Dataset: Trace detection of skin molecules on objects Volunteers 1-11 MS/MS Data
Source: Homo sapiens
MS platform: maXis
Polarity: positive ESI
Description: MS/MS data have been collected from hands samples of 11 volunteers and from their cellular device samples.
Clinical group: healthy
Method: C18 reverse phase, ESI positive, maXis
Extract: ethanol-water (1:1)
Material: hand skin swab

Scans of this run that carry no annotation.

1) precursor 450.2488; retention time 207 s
87.0486 / 55 | 124.0776 / 55 | 135.0538 / 60 | 146.0898 / 56 | 158.9762 / 72 | 168.1001 / 56 | 177.1114 / 100 | 199.1232 / 54 | 210.1189 / 56 | 221.1405 / 57 | 420.2322 / 52 | 421.1786 / 51 | 429.2252 / 66 | 429.6997 / 90

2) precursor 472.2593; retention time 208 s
86.1030 / 12 | 129.0933 / 6 | 133.0850 / 10 | 144.0752 / 7 | 156.9906 / 6 | 199.0923 / 10 | 227.0846 / 9 | 243.1213 / 6 | 327.2505 / 7 | 342.2453 / 6 | 424.1435 / 7 | 456.2990 / 6 | 470.2482 / 20 | 472.2559 / 100

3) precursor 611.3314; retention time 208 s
89.0592 / 17 | 137.0583 / 10 | 195.1228 / 10 | 239.1516 / 14 | 287.1433 / 12 | 409.3489 / 10 | 540.1826 / 11 | 600.8412 / 12 | 607.2767 / 10 | 608.1102 / 10 | 608.3008 / 10 | 608.7876 / 10 | 608.8461 / 17 | 611.3240 / 100

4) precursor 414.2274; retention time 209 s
102.0672 / 55 | 103.0217 / 28 | 133.0860 / 64 | 147.0457 / 100 | 155.1012 / 38 | 177.1110 / 28 | 189.0951 / 48 | 191.0716 / 57 | 191.1127 / 26 | 194.0954 / 33 | 216.1095 / 49 | 221.1376 / 55 | 233.1225 / 24 | 238.1217 / 67

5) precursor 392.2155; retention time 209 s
89.0648 / 54 | 102.0700 / 50 | 133.0863 / 81 | 147.0471 / 100 | 155.1050 / 73 | 183.0797 / 44 | 189.0953 / 55 | 191.0740 / 72 | 194.0925 / 62 | 216.1061 / 45 | 226.1078 / 55 | 238.1222 / 75 | 287.1460 / 45 | 309.1903 / 45

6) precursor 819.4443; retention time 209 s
147.0457 / 7 | 237.0966 / 7 | 376.0723 / 7 | 550.6385 / 6 | 593.7964 / 6 | 612.0900 / 6 | 621.8765 / 7 | 625.4973 / 5 | 647.3625 / 7 | 652.3464 / 7 | 691.9215 / 6 | 777.3879 / 15 | 817.4285 / 6 | 819.4374 / 100

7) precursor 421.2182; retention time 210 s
102.0654 / 35 | 117.0910 / 17 | 133.0899 / 16 | 147.0430 / 26 | 188.1074 / 18 | 206.1056 / 20 | 221.1358 / 25 | 227.1254 / 18 | 261.0005 / 19 | 283.1362 / 17 | 302.6819 / 16 | 375.8219 / 20 | 393.2227 / 21 | 421.2147 / 100

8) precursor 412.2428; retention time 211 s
102.0672 / 46 | 103.0195 / 76 | 133.0836 / 52 | 145.0687 / 73 | 147.0471 / 100 | 177.1124 / 59 | 191.0729 / 65 | 204.0833 / 59 | 221.1354 / 52 | 249.1501 / 45 | 260.1360 / 81 | 261.1258 / 59 | 263.1835 / 42 | 403.1682 / 56

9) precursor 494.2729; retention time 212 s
102.0699 / 30 | 124.0789 / 25 | 168.1107 / 24 | 177.1075 / 21 | 218.1015 / 21 | 221.1344 / 63 | 306.1515 / 24 | 387.9276 / 22 | 451.2025 / 21 | 464.7069 / 22 | 473.2209 / 69 | 479.5683 / 23 | 480.2523 / 25 | 494.2765 / 100

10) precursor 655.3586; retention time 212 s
104.0506 / 22 | 177.1135 / 25 | 250.0734 / 22 | 285.1675 / 22 | 345.0954 / 26 | 351.1887 / 21 | 381.7981 / 22 | 382.2256 / 28 | 417.7129 / 26 | 427.1595 / 23 | 435.2252 / 23 | 639.3259 / 23 | 653.3521 / 29 | 655.3512 / 100

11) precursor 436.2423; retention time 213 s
103.0232 / 84 | 117.0648 / 48 | 144.0823 / 49 | 145.0657 / 90 | 147.0447 / 100 | 155.0993 / 49 | 172.0832 / 55 | 177.1139 / 71 | 189.0984 / 58 | 226.0981 / 49 | 227.0709 / 46 | 239.1125 / 50 | 282.1470 / 66 | 380.1905 / 55

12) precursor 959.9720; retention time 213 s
307.1089 / 15 | 326.1753 / 28 | 387.1442 / 20 | 499.1497 / 19 | 514.1327 / 23 | 631.4544 / 16 | 682.7068 / 16 | 725.2289 / 21 | 789.8685 / 17 | 809.2422 / 30 | 821.0817 / 20 | 893.6445 / 16 | 939.1272 / 19 | 959.9843 / 100

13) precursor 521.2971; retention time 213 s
87.0449 / 25 | 120.0671 / 23 | 273.8459 / 24 | 310.3835 / 23 | 385.8422 / 25 | 406.2119 / 25 | 479.2379 / 36 | 485.6979 / 24 | 487.2440 / 24 | 487.7534 / 43 | 498.4866 / 23 | 507.9147 / 34 | 518.4031 / 23 | 521.2924 / 100

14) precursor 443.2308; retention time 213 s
89.0576 / 57 | 133.0880 / 71 | 133.1055 / 62 | 134.0917 / 57 | 139.0797 / 64 | 147.0514 / 62 | 163.0789 / 66 | 199.1264 / 60 | 221.1371 / 100 | 243.1566 / 56 | 282.1358 / 69 | 349.6805 / 59 | 380.8384 / 60 | 425.2498 / 88

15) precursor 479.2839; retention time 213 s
111.0752 / 12 | 124.0788 / 14 | 151.0471 / 11 | 254.1341 / 10 | 301.1088 / 10 | 337.9390 / 12 | 370.2052 / 10 | 418.2736 / 11 | 454.1302 / 13 | 457.4464 / 12 | 459.2362 / 10 | 464.5606 / 14 | 464.8972 / 13 | 479.2819 / 100

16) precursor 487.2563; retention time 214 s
89.0615 / 5 | 189.0723 / 3 | 218.0956 / 3 | 238.1160 / 3 | 283.1446 / 4 | 305.1501 / 4 | 326.6737 / 3 | 394.7024 / 3 | 441.0951 / 3 | 464.2182 / 3 | 466.3546 / 3 | 485.2497 / 5 | 485.7509 / 5 | 487.2533 / 100

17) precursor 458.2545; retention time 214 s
121.0301 / 32 | 133.0858 / 35 | 145.0772 / 34 | 147.0470 / 100 | 155.0975 / 46 | 191.0733 / 89 | 204.0900 / 88 | 216.1043 / 57 | 238.1171 / 91 | 282.1460 / 34 | 282.1794 / 34 | 283.1447 / 34 | 287.1491 / 43 | 291.9106 / 33

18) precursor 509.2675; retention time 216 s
189.0506 / 5 | 237.1242 / 6 | 276.1567 / 10 | 284.1375 / 6 | 375.8871 / 7 | 420.2289 / 6 | 448.5451 / 5 | 474.9062 / 6 | 480.7627 / 7 | 487.5457 / 5 | 492.2560 / 7 | 494.2317 / 10 | 506.7573 / 7 | 509.2655 / 100

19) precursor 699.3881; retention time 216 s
133.0828 / 71 | 134.0966 / 98 | 221.1345 / 70 | 327.1212 / 76 | 343.1034 / 71 | 360.2023 / 70 | 361.1164 / 65 | 414.8320 / 85 | 436.2260 / 68 | 467.8853 / 79 | 492.7724 / 76 | 526.7422 / 73 | 688.3987 / 82 | 697.2473 / 100

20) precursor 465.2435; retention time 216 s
89.0625 / 100 | 119.9794 / 62 | 133.0863 / 56 | 139.0752 / 61 | 161.0865 / 56 | 177.1110 / 82 | 188.1001 / 79 | 200.0488 / 53 | 243.1153 / 57 | 272.0883 / 55 | 279.1310 / 53 | 305.1503 / 55 | 462.2238 / 57 | 465.2374 / 76

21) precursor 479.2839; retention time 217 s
80.0512 / 26 | 89.0610 / 29 | 147.0457 / 100 | 155.1001 / 29 | 177.1183 / 29 | 183.0931 / 27 | 189.0954 / 58 | 191.0735 / 55 | 199.1004 / 32 | 216.1071 / 33 | 260.1302 / 54 | 261.1216 / 32 | 317.1656 / 27 | 479.2807 / 66

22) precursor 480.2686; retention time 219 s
89.0559 / 100 | 118.0505 / 62 | 147.0821 / 67 | 162.0785 / 85 | 196.0909 / 69 | 238.1293 / 68 | 254.1441 / 68 | 279.9357 / 61 | 282.1429 / 60 | 293.1762 / 84 | 300.8747 / 61 | 324.6833 / 59 | 327.1644 / 61 | 353.0176 / 61

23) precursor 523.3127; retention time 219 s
149.0569 / 12 | 347.6941 / 14 | 397.8502 / 13 | 414.2813 / 13 | 417.1483 / 13 | 480.2831 / 12 | 498.7417 / 14 | 500.2041 / 13 | 503.2580 / 17 | 503.5975 / 13 | 508.5971 / 14 | 508.9347 / 14 | 521.3035 / 17 | 523.3070 / 100

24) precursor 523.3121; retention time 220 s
80.0564 / 12 | 89.0605 / 14 | 97.0358 / 12 | 131.0712 / 11 | 144.0776 / 12 | 147.0699 / 10 | 194.0934 / 11 | 204.0914 / 11 | 206.1080 / 11 | 262.1257 / 10 | 350.3132 / 13 | 396.8468 / 10 | 498.4969 / 11 | 523.3096 / 100

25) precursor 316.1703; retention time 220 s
89.0549 / 82 | 95.0845 / 68 | 98.9771 / 78 | 107.0480 / 92 | 177.1063 / 100 | 179.1236 / 92 | 188.0126 / 86 | 197.9192 / 74 | 198.8548 / 80 | 203.0131 / 72 | 221.1373 / 74 | 246.1636 / 58 | 255.7475 / 100 | 265.1743 / 78

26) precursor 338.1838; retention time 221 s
100.1102 / 14 | 144.0776 / 19 | 180.9596 / 20 | 197.1281 / 14 | 230.8690 / 16 | 247.0756 / 15 | 276.9022 / 15 | 277.9192 / 16 | 293.9426 / 15 | 295.8005 / 19 | 307.2206 / 16 | 327.7219 / 14 | 336.1974 / 16 | 338.1791 / 100

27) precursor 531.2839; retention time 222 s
95.0883 / 83 | 144.0750 / 100 | 166.0871 / 72 | 339.2820 / 77 | 370.1897 / 83 | 371.2159 / 83 | 390.2259 / 77 | 394.8955 / 72 | 415.2890 / 80 | 431.5230 / 85 | 463.2496 / 82 | 509.6596 / 74 | 515.2875 / 86 | 518.2806 / 75

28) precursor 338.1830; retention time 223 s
87.0435 / 11 | 92.0680 / 12 | 129.0933 / 15 | 133.0829 / 22 | 155.1049 / 12 | 177.1177 / 13 | 192.0732 / 11 | 192.0953 / 11 | 295.1647 / 15 | 299.9196 / 11 | 309.2600 / 13 | 317.1122 / 14 | 328.6913 / 11 | 338.1796 / 100

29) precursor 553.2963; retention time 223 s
135.0531 / 49 | 191.0733 / 21 | 203.1152 / 22 | 248.1241 / 19 | 301.3438 / 16 | 304.1538 / 17 | 364.7042 / 16 | 370.9138 / 18 | 376.8747 / 19 | 441.1492 / 17 | 490.1574 / 16 | 500.7733 / 16 | 502.8316 / 17 | 553.2906 / 100

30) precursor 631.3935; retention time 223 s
129.0927 / 15 | 133.0842 / 18 | 177.1078 / 21 | 223.0907 / 12 | 317.1017 / 12 | 426.7814 / 12 | 435.1878 / 12 | 445.1940 / 12 | 508.8300 / 13 | 546.7944 / 12 | 607.9975 / 13 | 629.2965 / 100 | 629.8467 / 14 | 631.3881 / 17

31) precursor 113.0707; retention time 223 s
86.0617 / 100 | 90.0071 / 67 | 90.1562 / 25 | 113.0670 / 43

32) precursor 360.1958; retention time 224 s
105.0307 / 15 | 148.1162 / 18 | 184.0954 / 15 | 189.1051 / 18 | 220.1181 / 11 | 235.0795 / 13 | 250.0922 / 11 | 259.0789 / 14 | 286.0985 / 16 | 311.1234 / 12 | 317.1122 / 13 | 358.2042 / 12 | 358.2833 / 14 | 360.1933 / 100

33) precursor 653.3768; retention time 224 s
129.1023 / 11 | 184.0927 / 11 | 264.1551 / 12 | 271.1539 / 12 | 273.0765 / 13 | 378.1537 / 20 | 391.8113 / 13 | 424.0984 / 17 | 461.3429 / 16 | 502.7869 / 14 | 590.7802 / 13 | 639.9847 / 12 | 648.3894 / 23 | 653.3712 / 100

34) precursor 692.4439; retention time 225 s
89.0643 / 73 | 255.1626 / 70 | 303.1487 / 78 | 409.0793 / 80 | 415.1801 / 86 | 426.1365 / 77 | 491.9864 / 100 | 539.6049 / 75 | 576.0422 / 73 | 577.9005 / 77 | 600.7805 / 91 | 649.2202 / 86 | 675.4348 / 77 | 692.4352 / 72

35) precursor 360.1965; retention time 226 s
102.0678 / 35 | 133.0849 / 20 | 154.1205 / 18 | 162.0722 / 32 | 197.0276 / 21 | 199.1297 / 29 | 204.0771 / 21 | 248.9266 / 20 | 250.0890 / 28 | 280.0784 / 29 | 321.9007 / 25 | 340.1694 / 28 | 358.1890 / 22 | 360.1918 / 100

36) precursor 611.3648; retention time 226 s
99.0503 / 10 | 103.0406 / 11 | 133.0138 / 10 | 177.1116 / 10 | 232.1338 / 13 | 360.0509 / 10 | 393.2100 / 10 | 441.7258 / 10 | 502.1091 / 10 | 586.2831 / 11 | 591.3118 / 11 | 600.3367 / 13 | 608.9636 / 14 | 611.3567 / 100

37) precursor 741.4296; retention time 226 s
162.0697 / 7 | 187.1491 / 9 | 199.1045 / 7 | 296.1357 / 9 | 303.1382 / 6 | 391.1973 / 8 | 425.2007 / 9 | 572.7625 / 7 | 574.1580 / 7 | 634.3566 / 9 | 698.3282 / 8 | 701.8487 / 13 | 720.7637 / 7 | 741.4227 / 100

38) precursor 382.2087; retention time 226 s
107.0871 / 29 | 133.0849 / 16 | 145.0700 / 20 | 173.1374 / 15 | 182.9933 / 17 | 235.1465 / 16 | 265.1839 / 21 | 280.3448 / 15 | 310.9584 / 17 | 346.2266 / 20 | 356.1217 / 22 | 357.1809 / 13 | 377.9331 / 14 | 382.2035 / 100

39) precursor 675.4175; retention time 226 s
129.0878 / 33 | 133.0872 / 20 | 178.1215 / 17 | 217.1449 / 17 | 221.1402 / 19 | 224.1196 / 20 | 257.9755 / 21 | 278.0882 / 18 | 602.7953 / 18 | 636.5827 / 17 | 656.3442 / 17 | 673.3215 / 100 | 673.8187 / 17 | 675.4111 / 32

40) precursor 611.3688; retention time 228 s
103.0224 / 70 | 133.0803 / 70 | 159.0480 / 75 | 195.0448 / 77 | 214.1453 / 99 | 263.0215 / 80 | 296.0295 / 94 | 374.6998 / 96 | 378.1611 / 72 | 502.6616 / 94 | 572.2816 / 100 | 572.3339 / 71 | 583.1088 / 70 | 609.2357 / 72

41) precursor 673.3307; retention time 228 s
161.0635 / 19 | 162.0899 / 20 | 226.9600 / 20 | 278.1743 / 21 | 282.1224 / 18 | 435.3035 / 20 | 518.1450 / 22 | 580.9352 / 20 | 646.3243 / 21 | 670.3762 / 29 | 670.6574 / 18 | 670.8752 / 94 | 671.3730 / 49 | 673.3239 / 100

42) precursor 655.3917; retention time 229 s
135.0492 / 12 | 179.0889 / 13 | 181.0513 / 17 | 182.0608 / 13 | 200.0794 / 16 | 341.1457 / 14 | 405.2184 / 12 | 618.0768 / 14 | 635.6744 / 15 | 637.3604 / 12 | 638.9883 / 20 | 641.0009 / 12 | 653.6300 / 16 | 655.3874 / 100

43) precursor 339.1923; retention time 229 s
133.0894 / 27 | 135.0030 / 17 | 154.9388 / 11 | 157.0876 / 22 | 176.9527 / 20 | 191.0270 / 17 | 192.0730 / 24 | 241.7523 / 21 | 285.0597 / 23 | 290.9596 / 15 | 295.9166 / 18 | 297.9798 / 22 | 336.6934 / 30 | 339.1893 / 100

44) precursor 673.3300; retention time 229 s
177.1088 / 19 | 221.1371 / 12 | 309.6970 / 11 | 335.0822 / 12 | 402.0497 / 12 | 443.0182 / 14 | 474.4117 / 11 | 495.9864 / 12 | 497.6577 / 14 | 580.2787 / 12 | 618.6753 / 12 | 670.3737 / 14 | 670.8685 / 16 | 673.3256 / 100

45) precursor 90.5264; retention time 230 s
76.8155 / 26 | 79.0187 / 72 | 88.0248 / 100 | 88.3038 / 5 | 88.5245 / 50

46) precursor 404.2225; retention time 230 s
102.0779 / 11 | 131.0757 / 9 | 147.1060 / 12 | 210.1100 / 9 | 233.1257 / 9 | 237.9668 / 10 | 273.1552 / 9 | 346.7745 / 11 | 374.2188 / 10 | 382.1670 / 11 | 383.0540 / 9 | 393.2454 / 12 | 402.1999 / 11 | 404.2227 / 100

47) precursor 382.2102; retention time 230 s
89.0575 / 39 | 102.0638 / 20 | 111.0731 / 21 | 133.0829 / 20 | 155.0949 / 26 | 177.1102 / 23 | 199.1213 / 24 | 208.1208 / 23 | 233.1500 / 18 | 256.9319 / 20 | 281.0678 / 21 | 361.1877 / 18 | 364.9128 / 20 | 382.2068 / 100

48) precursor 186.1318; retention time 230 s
89.0417 / 45 | 125.9869 / 45 | 127.0988 / 23 | 129.0683 / 25 | 135.9429 / 33 | 145.1053 / 100 | 162.0064 / 32 | 163.1176 / 95 | 163.9589 / 39 | 164.1169 / 31 | 169.1255 / 32 | 180.0084 / 22 | 181.1255 / 48 | 182.1306 / 30

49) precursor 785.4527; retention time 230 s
146.1018 / 9 | 285.0329 / 9 | 325.1740 / 9 | 341.1605 / 10 | 467.4286 / 11 | 517.0728 / 10 | 528.0066 / 13 | 589.7555 / 12 | 637.0393 / 9 | 647.8270 / 11 | 705.1614 / 10 | 743.4055 / 14 | 744.4317 / 9 | 785.4513 / 100

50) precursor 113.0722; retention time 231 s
79.0170 / 16 | 86.5261 / 12 | 113.0715 / 100

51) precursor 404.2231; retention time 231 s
87.0467 / 6 | 101.0616 / 6 | 129.0864 / 6 | 133.0884 / 7 | 146.0946 / 6 | 155.0965 / 6 | 177.1103 / 7 | 188.0991 / 6 | 199.1296 / 6 | 232.1488 / 6 | 272.1797 / 7 | 273.0861 / 7 | 384.1874 / 6 | 404.2188 / 100

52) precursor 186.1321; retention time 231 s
83.0829 / 22 | 97.9705 / 23 | 113.9696 / 17 | 127.0886 / 25 | 143.0837 / 31 | 143.9926 / 17 | 163.1140 / 100 | 163.1399 / 26 | 163.9487 / 20 | 164.1194 / 20 | 165.1197 / 20 | 174.9688 / 17 | 181.1245 / 42 | 186.1360 / 50

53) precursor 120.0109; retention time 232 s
76.7632 / 42 | 101.9493 / 22 | 107.5156 / 36 | 120.0126 / 100

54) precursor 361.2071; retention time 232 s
87.0486 / 18 | 133.0867 / 22 | 151.0667 / 18 | 177.1300 / 24 | 188.0343 / 25 | 232.0670 / 20 | 250.0831 / 17 | 274.9429 / 17 | 307.0706 / 23 | 319.1517 / 22 | 336.0404 / 29 | 343.8805 / 22 | 359.2737 / 21 | 361.2037 / 100

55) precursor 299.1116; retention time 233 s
130.0464 / 7 | 153.1321 / 16 | 178.0738 / 13 | 198.1263 / 11 | 218.0633 / 13 | 218.1074 / 5 | 221.0959 / 13 | 258.0779 / 19 | 271.7470 / 11 | 275.0817 / 15 | 280.1818 / 11 | 297.1567 / 9 | 299.1089 / 100

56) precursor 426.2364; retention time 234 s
86.0551 / 9 | 89.0576 / 9 | 131.0736 / 10 | 132.0682 / 10 | 144.0823 / 10 | 147.0603 / 9 | 155.1024 / 11 | 164.1017 / 9 | 188.1027 / 9 | 210.1192 / 13 | 333.1885 / 8 | 417.2170 / 9 | 424.2419 / 9 | 426.2336 / 100

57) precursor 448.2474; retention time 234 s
147.0796 / 18 | 168.9808 / 14 | 277.0347 / 19 | 279.7192 / 14 | 305.2057 / 15 | 323.2369 / 17 | 324.8838 / 14 | 334.9843 / 20 | 359.2666 / 24 | 405.9518 / 19 | 414.1960 / 23 | 434.1595 / 15 | 438.4883 / 23 | 448.2457 / 100

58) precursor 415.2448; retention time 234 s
161.1167 / 67 | 164.0941 / 83 | 166.0922 / 86 | 188.1426 / 74 | 198.1012 / 69 | 199.1242 / 77 | 252.1440 / 76 | 287.1457 / 67 | 323.1797 / 69 | 344.2203 / 80 | 384.4530 / 74 | 391.1897 / 84 | 400.8587 / 77 | 412.7321 / 100

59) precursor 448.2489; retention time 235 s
107.0522 / 19 | 133.0896 / 26 | 135.0563 / 18 | 144.0729 / 23 | 146.0948 / 26 | 154.0984 / 20 | 175.0742 / 25 | 216.1118 / 18 | 264.0001 / 20 | 283.1660 / 23 | 287.1492 / 17 | 382.1324 / 20 | 414.2123 / 24 | 448.2492 / 100

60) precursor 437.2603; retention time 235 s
89.0568 / 47 | 133.0850 / 43 | 142.0841 / 50 | 144.0801 / 61 | 147.1134 / 42 | 166.0899 / 65 | 175.1295 / 49 | 188.0482 / 47 | 188.1082 / 71 | 208.1375 / 54 | 209.0510 / 42 | 254.1440 / 53 | 342.9706 / 56 | 435.1853 / 100
